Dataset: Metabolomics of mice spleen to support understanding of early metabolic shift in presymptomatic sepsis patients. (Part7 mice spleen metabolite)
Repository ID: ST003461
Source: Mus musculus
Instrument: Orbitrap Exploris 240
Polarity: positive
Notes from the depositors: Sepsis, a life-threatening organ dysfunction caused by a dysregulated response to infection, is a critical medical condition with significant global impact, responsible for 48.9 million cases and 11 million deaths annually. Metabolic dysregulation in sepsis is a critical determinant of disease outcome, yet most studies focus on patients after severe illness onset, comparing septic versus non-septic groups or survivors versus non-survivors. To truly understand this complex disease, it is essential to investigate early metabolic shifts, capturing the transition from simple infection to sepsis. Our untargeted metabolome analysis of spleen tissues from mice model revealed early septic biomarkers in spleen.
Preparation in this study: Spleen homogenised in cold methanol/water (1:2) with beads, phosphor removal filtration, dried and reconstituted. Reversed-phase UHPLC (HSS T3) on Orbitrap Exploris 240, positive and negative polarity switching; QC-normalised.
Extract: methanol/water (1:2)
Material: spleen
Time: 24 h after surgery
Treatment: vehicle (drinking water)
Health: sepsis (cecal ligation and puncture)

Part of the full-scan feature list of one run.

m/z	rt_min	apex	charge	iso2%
677.328	6.05	3.3e5	-	-
463.256	6.05	3.2e5	-	-
632.344	6.05	3.2e5	-	-
681.404	6.06	3.2e6	1	-
275.100	6.06	2.7e6	-	-
499.785	6.06	2.2e6	2	-
596.775	6.06	1.7e6	2	-
641.362	6.06	1.7e6	-	-
410.227	6.06	1.5e6	2	-
116.071	6.06	1.4e6	-	-
456.767	6.06	1.0e6	2	-
321.185	6.06	8.3e5	-	-
621.043	6.06	7.3e5	3	-
680.361	6.06	4.7e5	1	-
282.120	6.06	4.2e5	-	-
207.113	6.06	4.2e5	-	-
416.230	6.06	3.5e5	-	-
437.252	6.06	3.5e5	-	-
663.345	6.06	3.3e5	-	-
516.778	6.08	3.0e6	2	-
633.359	6.08	2.8e6	3	-
491.260	6.08	2.4e6	-	-
350.171	6.08	2.2e6	1	-
260.161	6.08	1.4e6	-	-
166.086	6.08	1.2e6	-	-
292.171	6.08	9.7e5	-	-
435.272	6.08	9.3e5	-	-
407.266	6.08	8.5e5	-	-
643.339	6.08	7.7e5	-	-
817.947	6.08	7.3e5	2	-
583.335	6.08	7.3e5	-	-
694.376	6.08	5.2e5	2	-
686.360	6.08	5.2e5	2	-
402.235	6.08	4.9e5	-	-
242.150	6.08	4.8e5	-	-
652.700	6.08	4.6e5	-	-
490.744	6.08	4.5e5	-	-
547.345	6.08	4.4e5	-	-
464.782	6.08	4.3e5	-	-
376.724	6.08	4.0e5	-	-
657.039	6.08	3.8e5	3	-
189.123	6.08	3.5e5	-	-
457.302	6.08	3.5e5	-	-
387.224	6.08	3.0e5	-	-
302.219	6.09	2.1e6	-	-
675.727	6.09	1.9e6	3	-
700.734	6.09	1.9e6	-	-
263.103	6.09	1.9e6	-	-
413.240	6.09	1.4e6	1	-
638.030	6.09	1.2e6	3	-
347.208	6.09	1.1e6	-	-
701.068	6.09	1.0e6	-	-
546.304	6.09	7.1e5	-	-
344.181	6.09	6.9e5	-	-
557.049	6.09	6.2e5	-	-
580.682	6.09	5.9e5	-	-
356.175	6.09	5.7e5	-	-
507.297	6.09	5.7e5	-	-
556.797	6.09	4.5e5	-	-
730.386	6.09	4.5e5	-	-
401.714	6.09	3.9e5	-	-
742.061	6.09	3.5e5	3	-
668.373	6.09	3.1e5	-	-
487.595	6.09	3.1e5	-	-
371.229	6.10	1.6e6	1	-
743.372	6.10	1.4e6	1	-
300.199	6.10	5.7e5	2	-
400.184	6.10	4.3e5	-	-
584.304	6.10	4.0e5	-	-
391.724	6.10	4.0e5	-	-
430.266	6.10	3.9e5	-	-
696.376	6.10	3.9e5	-	-
318.202	6.10	3.6e5	-	-
378.202	6.11	2.7e6	1	-
630.862	6.11	2.5e6	2	-
804.095	6.11	2.4e6	3	-
603.574	6.11	2.3e6	-	-
603.323	6.11	2.3e6	2	-
560.366	6.11	1.8e6	1	-
420.911	6.11	1.6e6	3	-
758.408	6.11	1.5e6	3	-
314.207	6.11	1.5e6	1	-
419.251	6.11	1.4e6	2	-
532.253	6.11	1.2e6	2	-
318.148	6.11	9.3e5	-	-
613.298	6.11	9.1e5	1	-
65.149	6.11	8.6e5	-	-
599.391	6.11	8.2e5	1	-
185.165	6.11	7.1e5	-	-
604.075	6.11	6.4e5	-	-
597.329	6.11	6.4e5	2	-
405.727	6.11	4.9e5	-	-
655.378	6.11	4.1e5	-	-
752.445	6.11	4.1e5	-	-
500.294	6.11	3.6e5	2	-
506.298	6.11	3.3e5	-	-
673.341	6.11	3.2e5	-	-
569.309	6.11	3.0e5	-	-
562.381	6.12	2.1e6	-	-
277.118	6.12	9.2e5	-	-
435.224	6.12	7.0e5	-	-
316.127	6.12	6.8e5	-	-
498.741	6.12	6.5e5	-	-
723.742	6.12	4.6e5	3	-
449.261	6.12	4.1e5	-	-
370.174	6.12	3.9e5	-	-
666.382	6.13	3.3e6	3	-
524.806	6.13	2.2e6	2	-
525.056	6.13	2.2e6	-	-
313.187	6.13	1.6e6	-	-
625.366	6.13	1.3e6	-	-
487.324	6.13	8.1e5	-	-
322.176	6.13	7.4e5	-	-
525.557	6.13	6.8e5	-	-
545.623	6.13	5.9e5	3	-
501.579	6.13	4.5e5	-	-
585.362	6.13	4.0e5	-	-
751.365	6.13	3.7e5	2	-
376.187	6.13	3.5e5	-	-
276.134	6.14	2.3e6	1	-
132.102	6.14	1.2e6	-	-
310.139	6.14	1.1e6	-	-
700.327	6.14	9.9e5	-	-
285.124	6.14	9.1e5	-	-
493.305	6.14	7.8e5	-	-
150.058	6.14	6.9e5	-	-
357.213	6.14	6.3e5	1	-
360.213	6.14	5.6e5	-	-
225.121	6.14	5.5e5	-	-
502.288	6.14	4.4e5	-	-
396.213	6.14	3.4e5	-	-
579.275	6.15	2.5e6	-	-
159.065	6.15	2.2e6	-	-
284.101	6.15	2.2e6	-	-
640.839	6.15	2.2e6	2	-
707.737	6.15	1.3e6	3	-
159.092	6.15	1.1e6	-	-
490.266	6.15	9.6e5	-	-
602.332	6.15	5.4e5	-	-
463.746	6.15	5.4e5	2	-
288.192	6.15	5.4e5	-	-
414.236	6.15	5.2e5	-	-
593.330	6.15	5.0e5	-	-
586.262	6.15	4.7e5	-	-
433.302	6.15	4.1e5	-	-
171.113	6.15	4.0e5	-	-
359.229	6.15	3.4e5	-	-
461.334	6.16	2.6e6	-	-
374.169	6.16	2.2e6	-	-
492.281	6.16	2.0e6	-	-
307.708	6.16	1.7e6	-	-
441.228	6.16	1.6e6	2	-
253.152	6.16	1.5e6	1	-
331.198	6.16	1.2e6	-	-
227.079	6.16	1.1e6	-	-
72.081	6.16	9.3e5	-	-
130.086	6.16	9.2e5	-	-
459.318	6.16	8.8e5	-	-
483.315	6.16	6.6e5	-	-
415.303	6.16	6.3e5	-	-
736.432	6.16	5.9e5	-	-
405.252	6.16	5.0e5	-	-
305.022	6.16	4.9e5	-	-
419.242	6.16	4.0e5	-	-
614.866	6.16	3.8e5	-	-
475.245	6.16	3.5e5	-	-
232.167	6.16	3.1e5	-	-
566.317	6.17	3.2e6	2	-
773.762	6.17	2.1e6	3	-
580.823	6.17	2.0e6	-	-
421.285	6.17	1.4e6	-	-
357.729	6.17	1.4e6	-	-
580.573	6.17	1.4e6	2	-
477.328	6.17	1.3e6	-	-
567.069	6.17	1.2e6	-	-
373.244	6.17	1.2e6	-	-
368.229	6.17	1.1e6	-	-
290.171	6.17	8.1e5	-	-
693.061	6.17	6.3e5	-	-
762.415	6.17	5.3e5	-	-
671.351	6.17	4.9e5	-	-
421.261	6.17	4.3e5	-	-
336.179	6.17	3.5e5	-	-
475.313	6.17	3.3e5	-	-
192.069	6.19	2.6e6	-	-
324.155	6.19	1.8e6	-	-
358.198	6.19	1.7e6	-	-
570.072	6.19	1.6e6	-	-
455.240	6.19	1.3e6	-	-
498.242	6.19	1.2e6	-	-
392.714	6.19	1.2e6	2	-
174.058	6.19	1.0e6	-	-
528.245	6.19	9.7e5	-	-
759.426	6.19	9.2e5	3	-
269.147	6.19	9.2e5	-	-
117.055	6.19	8.3e5	-	-
134.081	6.19	6.3e5	-	-
312.153	6.19	5.3e5	-	-
577.337	6.19	4.6e5	-	-
507.267	6.19	4.6e5	2	-
326.207	6.19	4.6e5	-	-
588.824	6.19	4.5e5	-	-
717.074	6.19	4.3e5	-	-
456.743	6.19	3.1e5	-	-
426.235	6.20	3.2e6	2	-
259.105	6.20	2.7e6	-	-
473.240	6.20	2.3e6	-	-
144.066	6.20	1.7e6	-	-
648.026	6.20	1.3e6	3	-
414.214	6.20	1.2e6	1	-
529.287	6.20	8.3e5	-	-
120.081	6.20	8.2e5	-	-
185.128	6.20	7.6e5	-	-
191.118	6.20	7.6e5	-	-
451.216	6.20	7.3e5	-	-
741.419	6.20	7.0e5	3	-
215.139	6.20	6.1e5	-	-
906.831	6.20	6.0e5	-	-
214.051	6.20	5.5e5	-	-
495.282	6.20	5.5e5	-	-
444.318	6.20	5.0e5	-	-
497.297	6.20	4.8e5	-	-
346.180	6.20	4.7e5	-	-
337.048	6.20	3.6e5	-	-
209.138	6.20	3.4e5	-	-
468.269	6.20	3.3e5	-	-
261.144	6.21	1.7e6	-	-
316.127	6.21	1.6e6	-	-
649.345	6.21	1.4e6	3	-
401.203	6.21	1.1e6	-	-
374.721	6.21	1.0e6	2	-
525.232	6.21	9.6e5	-	-
450.234	6.21	9.5e5	-	-
249.123	6.21	9.1e5	-	-
260.160	6.21	7.2e5	-	-
974.016	6.21	6.9e5	-	-
523.324	6.21	6.2e5	-	-
496.288	6.21	5.9e5	-	-
510.292	6.21	5.8e5	-	-
430.302	6.21	4.9e5	-	-
74.060	6.21	4.3e5	-	-
221.128	6.21	3.9e5	-	-
282.142	6.21	3.9e5	-	-
427.256	6.21	3.6e5	-	-
502.323	6.21	3.5e5	-	-
367.058	6.21	3.1e5	-	-
265.122	6.22	2.7e6	-	-
243.134	6.22	1.7e6	-	-
296.158	6.22	1.5e6	-	-
402.235	6.22	1.0e6	-	-
472.324	6.22	8.5e5	-	-
572.312	6.22	7.8e5	-	-
431.706	6.22	6.9e5	-	-
580.303	6.22	6.8e5	-	-
168.099	6.22	6.7e5	-	-
318.166	6.22	6.4e5	-	-
704.822	6.22	5.7e5	-	-
603.782	6.22	5.3e5	-	-
143.082	6.22	5.1e5	-	-
692.916	6.22	4.6e5	-	-
696.385	6.22	4.0e5	-	-
499.324	6.22	3.9e5	-	-
501.972	6.23	3.2e6	3	-
379.877	6.23	2.1e6	3	-
534.290	6.23	1.8e6	3	-
800.931	6.23	1.4e6	2	-
752.455	6.23	1.4e6	2	-
599.391	6.23	1.3e6	1	-
749.383	6.23	8.1e5	-	-
394.197	6.23	8.1e5	-	-
387.297	6.23	6.6e5	-	-
526.287	6.23	5.1e5	-	-
669.303	6.23	5.0e5	-	-
685.425	6.23	4.6e5	-	-
332.182	6.23	3.8e5	-	-
763.082	6.24	2.7e6	3	-
572.813	6.24	2.2e6	2	-
572.562	6.24	1.5e6	-	-
304.187	6.24	1.4e6	-	-
792.404	6.24	1.2e6	1	-
308.197	6.24	1.1e6	-	-
340.151	6.24	1.1e6	-	-
507.724	6.24	1.1e6	2	-
326.169	6.24	5.6e5	-	-
561.787	6.24	5.4e5	2	-
500.356	6.25	2.8e6	1	-
553.572	6.25	2.8e6	2	-
278.197	6.25	1.3e6	-	-
555.387	6.25	1.3e6	-	-
554.324	6.25	1.3e6	-	-
745.087	6.25	9.4e5	3	-
756.067	6.25	6.5e5	-	-
642.881	6.25	5.9e5	2	-
725.664	6.25	5.6e5	-	-
528.813	6.25	4.1e5	-	-
722.158	6.25	3.7e5	-	-
147.076	6.25	3.2e5	-	-
346.137	6.25	3.1e5	-	-
261.127	6.26	3.0e6	-	-
314.208	6.26	1.7e6	-	-
343.198	6.26	1.6e6	-	-
607.078	6.26	1.3e6	-	-
391.198	6.26	1.2e6	-	-
606.827	6.26	1.2e6	2	-
332.218	6.26	1.2e6	-	-
239.137	6.26	9.9e5	-	-
485.772	6.26	9.6e5	2	-
185.128	6.26	8.6e5	-	-
625.788	6.26	6.9e5	-	-
525.304	6.26	6.6e5	-	-
707.732	6.26	6.0e5	-	-
650.362	6.26	6.0e5	3	-
525.555	6.26	5.7e5	-	-
641.756	6.26	5.4e5	-	-
416.756	6.26	5.3e5	2	-
365.180	6.26	5.1e5	-	-
354.200	6.26	4.6e5	-	-
607.579	6.26	4.5e5	-	-
808.768	6.26	4.3e5	-	-
604.831	6.27	3.2e6	2	-
492.779	6.27	2.6e6	2	-
761.439	6.27	2.2e6	3	-
408.685	6.27	2.2e6	2	-
538.962	6.27	1.2e6	3	-
484.759	6.27	1.2e6	2	-
494.797	6.27	1.2e6	2	-
470.782	6.27	1.1e6	2	-
523.293	6.27	9.8e5	2	-
704.742	6.27	8.7e5	-	-
797.085	6.27	8.5e5	-	-
571.582	6.27	8.2e5	-	-
593.337	6.27	7.0e5	-	-
541.803	6.27	6.8e5	2	-
807.939	6.27	5.3e5	-	-
384.771	6.27	4.1e5	-	-
460.313	6.27	4.1e5	-	-
246.170	6.28	2.2e6	-	-
762.759	6.28	1.7e6	-	-
729.081	6.28	1.2e6	3	-
632.080	6.28	1.1e6	2	-
527.282	6.28	1.0e6	-	-
842.437	6.28	9.8e5	3	-
447.229	6.28	8.1e5	-	-
641.856	6.28	8.0e5	-	-
572.071	6.28	7.9e5	-	-
297.143	6.28	7.6e5	-	-
423.260	6.28	6.8e5	-	-
401.239	6.28	6.3e5	-	-
263.103	6.28	6.2e5	-	-
520.252	6.28	6.1e5	-	-
779.874	6.28	4.8e5	-	-
573.816	6.28	4.6e5	-	-
674.379	6.28	4.4e5	-	-
558.811	6.28	3.8e5	2	-
209.138	6.28	3.6e5	-	-
643.300	6.30	2.9e6	2	-
757.420	6.30	2.5e6	3	-
555.314	6.30	2.1e6	2	-
498.293	6.30	1.7e6	2	-
70.257	6.30	1.7e6	-	-
548.634	6.30	1.7e6	3	-
70.313	6.30	1.1e6	-	-
451.267	6.30	1.0e6	-	-
507.912	6.30	1.0e6	-	-
659.268	6.30	1.0e6	2	-
607.307	6.30	9.7e5	-	-
303.095	6.30	9.4e5	-	-
463.774	6.30	9.4e5	-	-
264.144	6.30	8.4e5	-	-
397.245	6.30	7.6e5	-	-
518.558	6.30	7.2e5	-	-
315.132	6.30	6.5e5	-	-
568.567	6.30	5.9e5	-	-
568.314	6.30	5.2e5	-	-
736.408	6.30	4.1e5	-	-
316.187	6.30	3.9e5	-	-
515.355	6.30	3.0e5	-	-
761.365	6.31	2.1e6	2	-
527.355	6.31	1.9e6	1	-
403.713	6.31	1.1e6	2	-
777.332	6.31	9.9e5	2	-
496.573	6.31	9.2e5	3	-
744.356	6.31	8.9e5	-	-
83.431	6.31	7.2e5	-	-
578.345	6.31	6.3e5	-	-
346.234	6.31	5.9e5	-	-
557.327	6.31	4.7e5	-	-
624.866	6.31	4.3e5	-	-
788.325	6.31	4.0e5	2	-
532.371	6.32	2.1e6	-	-
346.714	6.32	9.7e5	-	-
428.203	6.32	8.4e5	2	-
441.788	6.32	7.2e5	-	-
512.282	6.32	6.5e5	-	-
743.099	6.32	6.3e5	-	-
334.177	6.32	4.4e5	-	-
459.235	6.32	4.3e5	-	-
430.302	6.32	3.4e5	-	-
359.229	6.32	3.3e5	-	-
447.318	6.33	3.3e6	-	-
